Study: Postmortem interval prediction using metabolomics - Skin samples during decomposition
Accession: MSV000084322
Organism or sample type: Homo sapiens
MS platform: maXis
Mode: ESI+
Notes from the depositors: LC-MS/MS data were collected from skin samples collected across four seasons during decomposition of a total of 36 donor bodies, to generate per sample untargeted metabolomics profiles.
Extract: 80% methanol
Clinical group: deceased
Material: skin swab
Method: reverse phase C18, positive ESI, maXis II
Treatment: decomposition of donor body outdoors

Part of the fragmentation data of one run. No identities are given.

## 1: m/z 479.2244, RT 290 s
233.078 100 / 269.138 17 / 234.086 13 / 477.247 8 / 461.298 4 / 477.295 4 / 270.136 3

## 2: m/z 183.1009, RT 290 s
172.974 100 / 159.968 84 / 126.928 79 / 165.099 74 / 165.131 72 / 101.133 23

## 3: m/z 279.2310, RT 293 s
277.175 100 / 261.209 79 / 107.084 78 / 163.114 59 / 114.106 57 / 113.097 56 / 179.155 47 / 233.135 44 / 261.093 44 / 258.081 43

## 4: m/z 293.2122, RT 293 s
277.224 100 / 275.206 87 / 99.085 61 / 207.064 47 / 162.101 46 / 189.087 45 / 105.035 43 / 137.099 43 / 113.094 42 / 110.109 41

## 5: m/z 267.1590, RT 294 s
267.156 100 / 265.126 7 / 249.154 7 / 105.031 7 / 251.194 6 / 224.107 5 / 185.082 5 / 111.085 5 / 109.105 4 / 141.068 4

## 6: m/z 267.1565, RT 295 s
267.155 100 / 249.153 17 / 109.104 13 / 212.900 8 / 251.201 8 / 125.127 7 / 147.116 7 / 209.055 7 / 223.123 6 / 105.030 6

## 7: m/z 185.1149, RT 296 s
185.113 100 / 125.098 26 / 166.096 11 / 167.116 10 / 97.089 9 / 167.038 9 / 183.152 9 / 167.143 8 / 171.088 7 / 139.047 4

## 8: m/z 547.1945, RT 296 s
337.102 100 / 233.082 28 / 338.099 23 / 335.085 11 / 261.110 11 / 545.344 8 / 337.204 5 / 545.262 5 / 545.285 4 / 233.047 4

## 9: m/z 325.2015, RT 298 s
325.199 100 / 289.175 27 / 323.185 26 / 225.098 20 / 235.140 15 / 290.179 14 / 309.194 13 / 323.115 13 / 197.107 13 / 125.087 12

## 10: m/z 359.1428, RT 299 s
163.076 100 / 341.171 26 / 105.016 20 / 257.143 20 / 143.099 19 / 161.083 16 / 321.252 16 / 105.033 15 / 190.108 14 / 179.112 14

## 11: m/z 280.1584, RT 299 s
280.162 100 / 261.218 66 / 278.193 28 / 101.021 25 / 139.109 24 / 142.129 21 / 105.036 20 / 181.090 20 / 99.042 19 / 225.190 19

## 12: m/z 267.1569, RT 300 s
267.154 100 / 197.014 9 / 249.143 9 / 136.089 7 / 99.080 6 / 265.236 6 / 199.058 6 / 235.126 6 / 161.144 5 / 265.147 5

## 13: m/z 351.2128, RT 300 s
351.212 100 / 349.193 25 / 349.164 13 / 149.058 7 / 95.081 7 / 333.235 6 / 297.179 6 / 235.093 5 / 140.033 5 / 334.108 5

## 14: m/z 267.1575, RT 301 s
175.134 100 / 233.120 87 / 223.069 83 / 151.062 81 / 215.027 81 / 265.168 77 / 249.160 70 / 265.266 70 / 205.131 68 / 157.092 65

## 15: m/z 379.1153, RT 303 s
377.211 100 / 265.140 36 / 247.088 33 / 107.053 31 / 235.151 31 / 125.130 28 / 114.098 25 / 217.085 24 / 183.092 23 / 263.142 23

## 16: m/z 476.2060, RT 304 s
149.059 100 / 117.093 83 / 193.087 40 / 233.078 40 / 474.256 33 / 261.113 25 / 265.144 24 / 381.233 22 / 279.236 20 / 265.112 19

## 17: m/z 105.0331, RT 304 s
105.033 100 / 104.043 14

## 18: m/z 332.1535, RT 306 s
149.061 100 / 313.230 24 / 174.124 17 / 171.087 14 / 95.084 14 / 267.062 12 / 129.097 11 / 179.067 11 / 175.099 11 / 150.060 11

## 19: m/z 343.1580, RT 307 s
163.077 100 / 105.035 15 / 149.062 15 / 229.145 9 / 164.077 9 / 177.057 4 / 91.050 4 / 105.015 4 / 323.221 3

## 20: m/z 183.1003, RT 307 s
105.034 100 / 165.090 66 / 177.956 51 / 139.108 47 / 177.977 38 / 165.132 20 / 165.183 19

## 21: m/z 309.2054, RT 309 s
309.202 100 / 291.187 53 / 263.198 36 / 293.198 30 / 99.047 27 / 307.176 27 / 119.074 22 / 181.075 20 / 292.189 18 / 123.060 17

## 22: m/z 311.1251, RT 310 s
311.127 100 / 295.231 52 / 291.180 23 / 309.163 21 / 179.097 20 / 293.186 20 / 277.208 20 / 309.211 19 / 157.104 18 / 292.204 16

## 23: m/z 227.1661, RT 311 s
209.158 100 / 127.115 52 / 227.164 44 / 125.097 32 / 127.070 30 / 124.077 29 / 155.118 29 / 149.060 29 / 190.174 28 / 109.067 26

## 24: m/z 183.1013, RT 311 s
183.098 100 / 165.126 35 / 121.056 26 / 165.049 26 / 93.070 22 / 125.063 20 / 113.966 19 / 167.151 17 / 155.087 15 / 123.084 12

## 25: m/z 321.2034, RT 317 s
321.204 100 / 319.183 16 / 145.074 15 / 319.157 12 / 319.222 9 / 278.206 9 / 209.124 9 / 228.099 9 / 109.067 8 / 230.892 8

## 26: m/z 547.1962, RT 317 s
337.104 100 / 233.078 33 / 338.111 25 / 545.350 19 / 335.222 18 / 545.307 14 / 338.253 8 / 227.126 7 / 261.097 6 / 333.205 6

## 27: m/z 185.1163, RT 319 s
185.114 100 / 172.967 23 / 96.075 23 / 85.096 14 / 140.999 12 / 162.002 6 / 167.197 6 / 167.142 4

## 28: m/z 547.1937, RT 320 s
337.104 100 / 545.347 33 / 233.075 25 / 335.226 19 / 338.106 15 / 545.302 13 / 227.134 8 / 335.190 7 / 339.107 5 / 337.236 5

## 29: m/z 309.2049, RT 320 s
309.201 100 / 291.194 52 / 193.118 50 / 307.188 35 / 293.217 34 / 307.218 25 / 307.165 24 / 151.117 23 / 159.080 23 / 175.113 23

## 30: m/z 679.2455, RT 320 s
365.134 100 / 337.107 52 / 366.139 22 / 338.107 10 / 367.212 10 / 365.231 8 / 363.118 7 / 367.147 6 / 677.405 5 / 335.215 5

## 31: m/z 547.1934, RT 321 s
337.104 100 / 233.077 18 / 335.216 16 / 338.099 15 / 545.340 14 / 339.113 6 / 261.111 5 / 336.213 4 / 261.089 4 / 533.340 4

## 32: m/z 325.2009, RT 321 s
307.172 100 / 109.100 87 / 309.209 87 / 259.170 81 / 308.160 77 / 169.084 75 / 308.227 73 / 121.109 69 / 323.151 69 / 195.035 64

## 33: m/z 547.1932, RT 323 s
337.103 100 / 233.076 24 / 338.111 18 / 149.060 12 / 245.135 10 / 545.336 9 / 527.327 8 / 529.311 6 / 211.120 5 / 227.124 5

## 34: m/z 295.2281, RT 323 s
277.215 100 / 259.218 90 / 279.227 81 / 195.156 68 / 121.106 62 / 277.171 61 / 113.060 59 / 175.145 54 / 249.223 50 / 125.096 47

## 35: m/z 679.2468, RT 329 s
365.137 100 / 337.107 63 / 366.138 26 / 338.106 9 / 367.210 4 / 677.445 4 / 367.149 4 / 365.234 3

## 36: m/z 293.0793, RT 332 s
293.077 100 / 149.059 18 / 277.196 13 / 291.193 11 / 105.066 9 / 152.119 8 / 107.054 8 / 93.068 7 / 266.228 7 / 226.057 7

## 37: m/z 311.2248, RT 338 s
293.212 100 / 311.224 58 / 149.058 29 / 181.048 16 / 191.149 16 / 267.219 14 / 275.208 13 / 199.151 13 / 160.992 13 / 151.078 12

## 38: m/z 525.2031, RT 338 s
525.206 100 / 409.125 13 / 261.110 11 / 253.144 9 / 523.343 7 / 293.174 6 / 305.116 6 / 306.103 6 / 509.363 5 / 150.068 5

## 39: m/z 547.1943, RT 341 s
337.104 100 / 338.104 19 / 233.082 18 / 545.343 15 / 133.088 5

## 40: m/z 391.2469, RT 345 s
391.241 100 / 151.060 12 / 389.249 11 / 151.086 10 / 233.076 10 / 335.237 9 / 111.083 9 / 233.057 8 / 173.090 8 / 147.100 7

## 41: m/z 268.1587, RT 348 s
98.985 100 / 268.161 80 / 211.113 68 / 155.051 47 / 249.155 46 / 249.203 46 / 211.077 39 / 205.201 37 / 170.094 26 / 145.095 25

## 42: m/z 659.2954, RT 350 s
345.182 100 / 346.182 17 / 337.104 14 / 346.141 5 / 338.103 4 / 289.114 3

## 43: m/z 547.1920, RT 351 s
337.106 100 / 261.112 23 / 338.110 20 / 233.079 10 / 545.339 8 / 337.026 6 / 262.113 5 / 338.052 5 / 339.117 3 / 345.192 3

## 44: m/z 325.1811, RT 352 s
156.991 100 / 213.057 77 / 325.183 66 / 269.114 63 / 105.068 18 / 138.960 18 / 265.246 17 / 307.263 16 / 323.199 16 / 308.225 16

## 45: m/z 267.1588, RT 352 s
249.224 100 / 249.150 74 / 98.981 36 / 175.151 35 / 110.106 33 / 223.202 33 / 226.040 31 / 135.107 30 / 241.223 26 / 205.109 25

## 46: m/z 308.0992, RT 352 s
291.202 100 / 179.112 28 / 177.153 26 / 308.097 24 / 139.156 23 / 235.142 23 / 117.087 22 / 263.215 22 / 164.082 21 / 195.215 20

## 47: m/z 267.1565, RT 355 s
97.097 100 / 101.054 80 / 93.054 62 / 191.111 59 / 206.093 58 / 249.151 50 / 251.130 50 / 249.225 48 / 113.059 47 / 155.072 47

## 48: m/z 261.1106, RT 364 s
245.232 100 / 95.089 66 / 163.142 53 / 259.213 50 / 257.246 16

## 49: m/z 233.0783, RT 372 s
233.075 100 / 160.992 16 / 123.126 7 / 220.034 7 / 216.026 6 / 229.936 6 / 197.014 6

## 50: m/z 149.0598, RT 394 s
149.061 100 / 105.032 15

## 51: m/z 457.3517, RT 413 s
457.349 100 / 455.341 21 / 207.173 8 / 455.289 3 / 229.150 3 / 437.340 3 / 437.295 2 / 253.062 2 / 189.170 2 / 439.350 2

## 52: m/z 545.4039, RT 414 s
545.403 100 / 337.109 12 / 543.392 3 / 233.085 3 / 213.111 3 / 543.315 2 / 527.280 2 / 489.354 2 / 227.137 2 / 485.322 2

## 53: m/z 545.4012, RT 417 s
545.400 100 / 337.107 13 / 337.040 3 / 543.308 3 / 543.365 3 / 338.115 2 / 543.403 2 / 165.131 2 / 542.520 1 / 189.132 1

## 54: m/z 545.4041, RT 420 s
545.404 100 / 337.106 27 / 227.130 4 / 233.081 4 / 543.329 3 / 543.385 3 / 338.102 3 / 160.125 3 / 267.123 3 / 543.279 2

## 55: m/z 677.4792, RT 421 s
365.135 100 / 677.480 96 / 337.103 52 / 366.142 19 / 338.109 7 / 675.435 6

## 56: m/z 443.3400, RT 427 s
443.344 100 / 427.348 8 / 441.355 8 / 441.322 8 / 425.310 7 / 233.072 6 / 423.321 5 / 276.169 5 / 149.066 5 / 171.114 5

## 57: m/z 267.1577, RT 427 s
249.157 100 / 125.096 73 / 213.130 66 / 155.085 57 / 159.126 52 / 181.129 49 / 227.138 43 / 207.204 42 / 181.110 39 / 189.140 39

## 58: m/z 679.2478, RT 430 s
365.133 100 / 337.104 44 / 366.141 25 / 677.477 18 / 338.105 10 / 365.047 4 / 325.203 4 / 243.094 4 / 367.127 4 / 275.209 3

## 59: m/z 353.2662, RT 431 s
351.208 100 / 351.168 52 / 113.080 42 / 351.294 36 / 313.152 34 / 251.198 33 / 111.120 32 / 335.261 32 / 215.156 30 / 105.029 30

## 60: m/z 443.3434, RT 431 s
441.315 100 / 233.081 62 / 425.336 59 / 423.383 48 / 427.372 40 / 315.087 36 / 179.066 35 / 301.185 33 / 271.134 31 / 379.258 31

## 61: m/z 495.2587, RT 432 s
495.257 100 / 439.194 29 / 493.326 29 / 383.134 10 / 383.113 7 / 327.074 7 / 263.053 6 / 440.197 5 / 492.346 5 / 155.105 4

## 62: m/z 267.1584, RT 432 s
249.150 100 / 189.150 77 / 209.137 67 / 249.086 66 / 207.134 60

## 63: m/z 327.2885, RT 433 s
325.202 100 / 327.292 17 / 325.269 11 / 267.238 5 / 291.274 5 / 291.243 5 / 169.105 5 / 169.157 4 / 203.103 4 / 192.183 4

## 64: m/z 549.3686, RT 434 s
549.373 100 / 337.103 46 / 337.062 23 / 338.105 14 / 546.381 9 / 547.334 7 / 547.388 6 / 546.333 6 / 309.156 6 / 325.199 6

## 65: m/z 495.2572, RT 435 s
495.256 100 / 493.334 20 / 439.194 10 / 383.126 5 / 440.191 4 / 492.326 4 / 457.327 3 / 479.399 3 / 475.347 3 / 321.221 2

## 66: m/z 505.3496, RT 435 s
505.344 100 / 502.365 13 / 503.333 8 / 502.402 6 / 267.148 6 / 101.063 6 / 209.082 5 / 259.163 4 / 96.093 4 / 297.244 4

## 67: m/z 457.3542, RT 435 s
455.349 100 / 457.353 86 / 439.367 25 / 421.342 24 / 440.353 15 / 439.304 9 / 437.347 8 / 395.318 7 / 313.215 6 / 438.326 6

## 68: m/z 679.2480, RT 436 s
365.138 100 / 337.106 41 / 366.139 22 / 338.099 8 / 677.456 5 / 367.131 3

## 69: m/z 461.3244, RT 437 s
461.325 100 / 459.321 13 / 459.361 11 / 161.134 8 / 369.334 7 / 458.342 6 / 443.331 6 / 458.314 6 / 95.088 6 / 135.060 5

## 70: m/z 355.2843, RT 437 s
353.283 100 / 331.290 93 / 331.318 89 / 299.126 85 / 338.252 83 / 223.056 81 / 185.136 80 / 146.105 77 / 297.311 76 / 353.210 71

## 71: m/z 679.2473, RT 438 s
365.137 100 / 337.107 48 / 366.143 30 / 338.112 12 / 367.141 4 / 677.473 4 / 677.437 4

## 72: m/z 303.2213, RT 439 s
145.086 100 / 165.124 31 / 86.100 26 / 119.087 24 / 191.077 24 / 201.153 20 / 205.204 19 / 145.017 19 / 267.168 18 / 251.244 18

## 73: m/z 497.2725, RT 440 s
497.273 100 / 495.255 59 / 365.198 25 / 495.309 23 / 261.114 17 / 385.152 16 / 295.207 16 / 479.401 14 / 495.387 13 / 441.208 12

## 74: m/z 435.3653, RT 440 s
435.370 100 / 133.084 84 / 433.319 57 / 415.326 51 / 240.158 40 / 177.111 36 / 335.153 35 / 234.101 29 / 191.160 29 / 219.120 28

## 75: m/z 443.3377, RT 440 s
443.335 100 / 441.317 42 / 233.073 13 / 389.165 13 / 231.174 12 / 405.302 11 / 122.031 11 / 343.172 10 / 389.143 10 / 424.260 10

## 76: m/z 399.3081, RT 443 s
399.310 100 / 397.288 18 / 397.326 15 / 341.285 10 / 379.323 9 / 188.157 7 / 279.237 7 / 181.119 6 / 265.254 6 / 155.138 5

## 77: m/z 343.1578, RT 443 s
163.076 100 / 105.033 24 / 164.085 10 / 183.180 7 / 164.055 5 / 341.309 4 / 307.272 4 / 189.099 4 / 109.101 4 / 206.193 4

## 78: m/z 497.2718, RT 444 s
497.273 100 / 295.225 25 / 277.215 22 / 261.111 20 / 441.206 13 / 495.336 12 / 189.108 10 / 385.145 9 / 495.247 7 / 481.348 7

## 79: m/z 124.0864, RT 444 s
124.089 100 / 122.991 16 / 124.143 7

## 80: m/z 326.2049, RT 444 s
326.202 100 / 307.266 12 / 146.072 7 / 247.237 7 / 139.153 7 / 274.257 7 / 197.115 6 / 212.205 6 / 205.196 6 / 309.187 6

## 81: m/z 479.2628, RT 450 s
479.264 100 / 477.289 35 / 459.299 29 / 413.344 23 / 459.350 20 / 325.162 19 / 477.364 18 / 155.090 15 / 361.334 15 / 356.328 15

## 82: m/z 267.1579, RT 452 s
267.154 100 / 100.042 9 / 251.181 8 / 249.137 8 / 207.106 7 / 185.138 6 / 249.159 6 / 265.145 6 / 231.143 6 / 240.144 6

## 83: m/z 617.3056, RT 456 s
617.307 100 / 269.134 19 / 315.095 19 / 389.176 10 / 615.329 10 / 259.032 10 / 317.177 8 / 333.121 5 / 615.406 5 / 333.093 4

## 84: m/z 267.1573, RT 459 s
191.189 100 / 233.219 94 / 101.063 91 / 139.103 78 / 209.114 69

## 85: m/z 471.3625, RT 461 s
471.364 100 / 261.110 25 / 469.352 13 / 453.338 13 / 423.305 9 / 425.341 8 / 451.295 8 / 95.087 7 / 437.364 7 / 279.190 6

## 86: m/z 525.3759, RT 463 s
525.376 100 / 523.338 12 / 207.102 3 / 323.118 3 / 257.130 3 / 487.358 2 / 125.054 2 / 225.114 2 / 171.073 2 / 214.076 2

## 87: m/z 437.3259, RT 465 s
437.323 100 / 311.273 16 / 399.325 9 / 121.105 7 / 163.153 7 / 259.165 7 / 171.120 6 / 435.290 6 / 312.287 6 / 324.278 6

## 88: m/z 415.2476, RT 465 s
415.242 100 / 121.099 24 / 413.331 22 / 413.202 21 / 413.289 21 / 255.230 21 / 309.266 20 / 310.283 19 / 253.135 18 / 123.121 16

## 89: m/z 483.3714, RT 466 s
483.365 100 / 481.353 85 / 97.101 18 / 189.110 14 / 233.153 10 / 261.114 9 / 153.095 9 / 372.312 9 / 95.015 8 / 178.115 8

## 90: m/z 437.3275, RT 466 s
437.329 100 / 435.284 17 / 325.269 10 / 173.131 8 / 419.418 8 / 155.102 8 / 175.154 7 / 245.192 7 / 341.320 7 / 184.125 7

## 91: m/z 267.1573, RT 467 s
267.160 100 / 249.150 8 / 265.124 7 / 232.996 6 / 95.089 5 / 122.969 4 / 183.111 4 / 109.109 2

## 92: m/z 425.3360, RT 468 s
180.991 100 / 423.365 97 / 265.261 75 / 125.062 71 / 405.324 66 / 143.070 49 / 293.113 49 / 219.171 49 / 205.107 46 / 237.047 42

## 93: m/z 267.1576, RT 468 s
267.161 100 / 249.146 16 / 265.198 7 / 265.257 7 / 249.249 5

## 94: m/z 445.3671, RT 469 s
443.338 100 / 427.340 64 / 287.202 22 / 111.124 21 / 315.087 17 / 164.153 16 / 389.164 16 / 428.314 15 / 83.088 14 / 109.070 14

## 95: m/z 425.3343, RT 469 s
423.352 100 / 423.332 98 / 180.994 81 / 425.334 73 / 95.045 64 / 237.055 54 / 117.073 49 / 381.316 41 / 105.074 38 / 215.156 38

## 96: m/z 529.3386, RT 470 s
325.126 100 / 251.057 91 / 269.061 89 / 381.180 67 / 223.053 38 / 382.182 38 / 227.129 37 / 283.138 33 / 527.388 26 / 241.070 26

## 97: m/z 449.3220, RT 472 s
449.323 100 / 187.143 31 / 447.330 28 / 123.116 20 / 165.148 20 / 447.305 18 / 189.163 16 / 446.368 16 / 314.268 16 / 163.066 15

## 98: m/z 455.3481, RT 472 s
215.176 100 / 439.343 100 / 192.191 81 / 435.361 77 / 271.172 70 / 196.143 68 / 295.230 66 / 310.314 58 / 325.103 58 / 203.176 57

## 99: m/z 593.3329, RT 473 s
593.329 100 / 591.420 15 / 101.060 11 / 133.106 11 / 591.366 10 / 251.118 9 / 275.203 9 / 591.326 8 / 267.132 7 / 81.063 7

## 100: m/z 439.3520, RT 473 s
439.348 100 / 421.355 97 / 217.164 48 / 437.343 42 / 311.231 39 / 207.175 37 / 233.158 36 / 234.158 36 / 201.165 34 / 437.308 33

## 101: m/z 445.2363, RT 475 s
445.234 100 / 443.331 88 / 410.358 32 / 233.081 31 / 173.095 28 / 427.339 28 / 315.094 26 / 273.193 26 / 425.375 24 / 389.373 23

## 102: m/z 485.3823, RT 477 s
485.381 100 / 483.362 6 / 483.318 6 / 112.116 5 / 193.107 5 / 465.338 5 / 93.072 4 / 216.199 4 / 217.141 4 / 246.132 4

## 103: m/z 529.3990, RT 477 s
529.403 100 / 527.389 21 / 467.348 19 / 527.350 17 / 325.132 16 / 381.174 12 / 101.064 12 / 263.128 12 / 468.362 11 / 149.126 11

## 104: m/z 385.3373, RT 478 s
159.117 100 / 175.150 50 / 367.351 49 / 165.003 39 / 123.109 38 / 185.111 36 / 165.125 31 / 366.355 31 / 109.093 29 / 383.257 29

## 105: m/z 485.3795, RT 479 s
485.373 100 / 483.331 24 / 447.320 13 / 97.063 12 / 171.012 9 / 125.029 8 / 227.095 8 / 227.139 7 / 209.119 7 / 251.030 6

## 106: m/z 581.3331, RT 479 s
581.324 100 / 579.405 15 / 267.165 14 / 578.318 13 / 223.018 13 / 565.414 13 / 565.456 12 / 244.978 11 / 300.189 11 / 509.262 11

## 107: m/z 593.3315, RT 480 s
593.330 100 / 591.384 11 / 537.258 11 / 491.266 6 / 297.246 6 / 591.305 6 / 183.119 5 / 539.273 5 / 155.076 5 / 239.136 5

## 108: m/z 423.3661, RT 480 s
180.988 100 / 237.055 87 / 203.182 62 / 405.344 55 / 269.217 54 / 421.290 54 / 405.290 50 / 95.085 48 / 198.996 45 / 162.980 44

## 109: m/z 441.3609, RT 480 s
441.356 100 / 425.336 23 / 439.350 22 / 421.363 10 / 173.126 10 / 113.099 9 / 151.117 9 / 133.103 9 / 225.122 9 / 187.151 9

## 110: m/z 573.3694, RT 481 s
255.010 100 / 257.035 91 / 365.143 62 / 365.119 56 / 369.147 56 / 311.076 52 / 367.135 48 / 499.294 46 / 208.995 44 / 236.989 42

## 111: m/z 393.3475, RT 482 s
161.134 100 / 134.107 87 / 109.103 68 / 157.104 67 / 309.266 67 / 133.072 67 / 239.175 62 / 151.103 59 / 81.053 58 / 159.116 58

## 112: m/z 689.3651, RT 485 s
689.362 100 / 479.265 31 / 175.135 30 / 497.260 26 / 117.091 17 / 687.492 16 / 480.255 14 / 423.189 13 / 244.166 11 / 481.273 9

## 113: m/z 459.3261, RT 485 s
459.322 100 / 457.365 20 / 439.362 11 / 457.321 8 / 411.356 8 / 440.367 5 / 441.363 5 / 221.164 5 / 229.187 4 / 429.269 4

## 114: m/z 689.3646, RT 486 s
689.362 100 / 117.093 77 / 175.131 37 / 233.171 27 / 487.331 27 / 447.280 25 / 389.252 24 / 447.303 22 / 273.178 21 / 371.251 20

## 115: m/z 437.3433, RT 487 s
437.342 100 / 435.331 15 / 327.243 10 / 419.383 10 / 125.068 10 / 179.122 10 / 265.199 10 / 291.273 9 / 420.400 9 / 213.127 9

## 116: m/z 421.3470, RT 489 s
163.150 100 / 243.173 92 / 229.204 90 / 180.986 88 / 243.211 88 / 419.324 87 / 269.228 80 / 215.188 73 / 325.244 73 / 337.107 60

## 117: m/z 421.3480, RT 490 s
180.991 100 / 171.123 60 / 324.273 50 / 256.223 42 / 241.153 39 / 227.168 38 / 214.083 36 / 349.186 34 / 147.123 33 / 194.159 32

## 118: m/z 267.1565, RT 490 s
195.003 100 / 251.199 98 / 249.143 86 / 191.084 65 / 133.095 53 / 253.314 49
